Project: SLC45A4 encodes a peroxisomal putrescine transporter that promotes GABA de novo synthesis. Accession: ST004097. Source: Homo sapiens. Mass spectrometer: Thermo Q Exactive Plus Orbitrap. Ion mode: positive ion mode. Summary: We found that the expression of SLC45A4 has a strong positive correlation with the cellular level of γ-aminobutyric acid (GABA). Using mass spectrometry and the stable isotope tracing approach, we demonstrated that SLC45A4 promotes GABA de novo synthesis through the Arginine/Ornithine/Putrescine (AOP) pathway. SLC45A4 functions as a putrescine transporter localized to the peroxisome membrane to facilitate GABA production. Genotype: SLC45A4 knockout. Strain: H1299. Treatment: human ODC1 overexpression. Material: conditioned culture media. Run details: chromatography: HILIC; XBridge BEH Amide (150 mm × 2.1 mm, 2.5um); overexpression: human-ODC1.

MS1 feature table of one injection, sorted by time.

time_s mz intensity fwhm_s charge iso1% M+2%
216 345.931 4.8e4 3 - - -
216 558.918 4.7e4 3 - - -
216 610.931 1.8e5 3 - - -
216 593.904 8.3e4 4 - - -
216 138.066 5.0e4 13 - - -
216 306.264 4.6e4 9 - - -
216 141.066 4.6e4 31 - - -
216 606.871 5.3e4 4 - - -
219 120.056 4.8e4 7 - - -
219 556.886 1.3e5 4 - - -
219 523.863 6.4e4 9 - - -
219 930.708 6.2e4 2 - - -
219 166.055 5.5e4 7 - - -
219 666.828 5.1e4 4 - - -
219 197.122 5.1e4 8 - - -
219 529.923 5.0e4 2 - - -
219 476.865 4.5e4 9 - - -
219 225.196 4.5e4 9 - - -
220 574.912 3.0e5 3 1 28 -
220 595.915 2.5e5 4 1 47 -
220 103.055 9.0e4 14 - - -
220 496.304 6.3e4 7 - - -
220 345.931 5.8e4 4 - - -
220 562.845 5.1e4 5 - - -
220 140.068 4.8e4 21 - - -
220 460.312 4.7e4 6 - - -
220 328.212 4.6e4 3 - - -
220 591.938 2.9e5 3 1 28 93
220 540.890 2.8e5 4 1 19 -
220 567.942 2.5e5 4 1 16 -
220 668.822 1.9e5 4 1 27 -
220 577.872 1.8e5 4 - - -
220 512.896 1.6e5 5 - - -
220 610.931 1.2e5 3 - - -
220 685.849 1.2e5 4 - - -
220 564.890 9.7e4 9 - - -
220 611.945 8.2e4 4 - - -
220 828.678 6.1e4 3 - - -
220 553.896 5.6e4 3 - - -
220 284.331 4.9e4 7 - - -
220 573.912 2.3e5 4 - - -
220 495.869 1.9e5 4 - - -
220 586.964 1.8e5 3 - - -
220 533.887 1.4e5 4 - - -
220 617.887 1.3e5 4 - - -
220 135.114 8.9e4 7 - - -
220 275.110 7.8e4 41 - - -
220 799.765 7.6e4 4 - - -
220 616.918 7.1e4 4 - - -
220 130.098 5.7e4 9 - - -
220 656.949 4.8e4 3 - - -
222 121.084 1.0e5 14 - - -
223 138.055 1.0e5 13 - - -
223 219.110 5.0e4 5 - - -
224 828.677 4.7e4 3 - - -
225 268.212 4.6e4 5 - - -
225 556.886 1.4e5 4 - - -
225 581.916 6.9e4 5 - - -
225 553.896 6.9e4 3 - - -
225 592.940 5.1e4 4 - - -
225 621.887 4.8e4 2 - - -
225 158.013 4.8e4 26 - - -
226 631.965 6.3e4 4 - - -
226 666.827 5.1e4 3 - - -
226 657.945 1.6e5 5 - - -
226 575.914 5.4e4 4 - - -
226 656.949 4.8e4 4 - - -
226 558.919 4.8e4 4 - - -
226 529.922 4.7e4 3 - - -
226 594.940 4.6e4 3 - - -
226 610.931 1.3e5 4 - - -
226 184.046 6.5e4 41 - - -
226 240.181 6.3e4 43 - - -
226 488.395 5.8e4 121 - - -
226 146.019 5.5e4 26 - - -
227 593.904 9.3e4 4 - - -
227 669.825 5.5e4 4 - - -
227 523.863 5.3e4 4 - - -
227 304.903 4.8e4 4 - - -
227 242.100 5.7e4 10 - - -
227 400.254 5.1e4 35 - - -
227 223.059 5.0e4 18 - - -
229 118.066 8.8e4 38 - - -
229 124.024 5.0e4 17 - - -
230 166.055 4.5e4 11 - - -
231 399.178 4.7e4 5 - - -
232 478.860 2.5e5 7 1 28 -
232 202.001 2.1e5 29 - - -
232 523.863 5.0e4 3 - - -
232 205.994 4.7e4 8 - - -
232 593.938 2.8e5 6 - - -
232 567.942 2.7e5 7 1 19 -
232 574.913 2.5e5 7 1 29 -
232 591.938 2.4e5 6 - - -
232 573.912 2.3e5 7 - - -
232 577.872 2.2e5 7 - - -
232 512.896 2.0e5 7 - - -
232 586.964 1.8e5 7 - - -
232 239.978 1.7e5 21 - - -
232 556.886 1.6e5 7 - - -
232 533.887 1.5e5 6 - - -
232 685.849 1.2e5 7 - - -
232 203.996 7.0e4 37 - - -
232 345.931 6.7e4 8 - - -
232 656.949 6.5e4 10 - - -
232 631.965 6.2e4 9 - - -
232 304.903 5.6e4 6 - - -
232 930.707 5.3e4 3 - - -
232 799.765 5.1e4 6 - - -
232 672.409 4.7e4 9 - - -
232 424.363 4.6e4 9 - - -
232 595.914 2.8e5 7 1 45 -
232 256.014 2.4e5 10 - - -
232 668.823 2.1e5 7 1 26 -
232 657.945 2.1e5 7 - - -
232 495.869 2.1e5 7 - - -
232 617.887 1.8e5 7 - - -
232 610.931 1.6e5 4 - - -
232 593.905 8.5e4 3 - - -
232 616.918 8.3e4 7 - - -
232 553.896 6.4e4 6 - - -
232 828.677 6.1e4 2 - - -
232 510.900 5.3e4 3 - - -
232 198.186 4.7e4 17 - - -
232 554.492 4.5e4 3 - - -
233 183.010 7.0e4 29 - - -
233 183.062 5.2e4 36 - - -
233 242.023 1.4e5 28 - - -
233 594.940 6.8e4 6 - - -
233 590.962 5.4e4 4 - - -
233 229.987 5.3e4 15 - - -
233 225.196 4.9e4 4 - - -
233 666.827 4.9e4 6 - - -
233 184.133 4.8e4 11 - - -
233 242.053 4.7e4 24 - - -
233 185.129 4.6e4 8 - - -
234 222.005 2.1e5 26 - - -
234 227.992 1.2e5 20 - - -
234 163.100 4.8e4 2 - - -
234 399.178 4.6e4 5 - - -
234 200.034 1.2e5 24 - - -
234 241.973 7.1e4 16 - - -
234 369.223 5.0e4 43 - - -
234 408.369 4.8e4 17 - - -
234 183.102 5.1e4 70 - - -
234 389.258 4.5e4 10 - - -
235 168.138 4.8e4 5 - - -
235 392.288 4.5e4 12 - - -
235 204.994 1.5e5 33 - - -
235 280.954 8.0e4 23 - - -
235 592.940 6.8e4 9 - - -
235 476.864 6.5e4 6 - - -
236 159.970 1.5e5 28 - - -
236 127.123 5.5e4 30 - - -
236 176.997 2.5e5 35 - - -
236 201.997 9.9e4 30 - - -
236 180.979 7.1e4 26 - - -
236 328.212 4.7e4 2 - - -
236 198.186 4.5e4 4 - - -
236 181.015 1.8e5 34 - - -
236 201.976 5.9e4 25 - - -
236 279.074 5.3e4 44 - - -
236 218.023 5.2e4 14 - - -
236 184.057 5.0e4 24 - - -
237 141.983 1.8e5 36 - - -
237 270.074 6.0e4 126 - - -
238 218.007 5.3e4 14 - - -
238 216.028 1.2e5 30 - - -
238 146.980 8.2e4 37 - - -
239 289.069 7.8e4 9 - - -
239 476.865 5.1e4 1 - - -
239 276.003 4.8e4 34 - - -
239 584.859 5.1e4 4 - - -
239 305.056 4.8e4 2 - - -
239 209.139 4.6e4 10 - - -
239 248.043 8.2e4 12 - - -
239 133.099 7.2e4 11 - - -
239 721.507 4.7e4 5 - - -
240 302.197 5.7e4 43 - - -
240 253.045 4.8e4 23 - - -
240 420.279 2.2e5 8 1 19 -
240 115.062 1.9e5 8 - - -
240 173.129 1.4e5 17 - - -
240 402.211 6.0e4 10 - - -
241 176.140 2.2e5 5 - - -
242 335.182 8.9e4 9 - - -
242 401.207 1.9e5 12 - - -
242 562.846 4.6e4 5 - - -
242 342.239 5.4e4 35 - - -
242 457.304 4.6e4 6 - - -
243 107.967 7.3e4 34 - - -
243 378.129 4.5e4 4 - - -
243 89.048 5.8e4 10 - - -
243 73.029 4.6e4 7 - - -
243 363.118 4.5e4 9 - - -
244 619.883 1.4e5 4 - - -
244 668.822 1.2e5 4 - - -
244 598.944 9.3e4 3 - - -
244 316.321 4.8e4 3 - - -
244 564.360 4.6e4 12 - - -
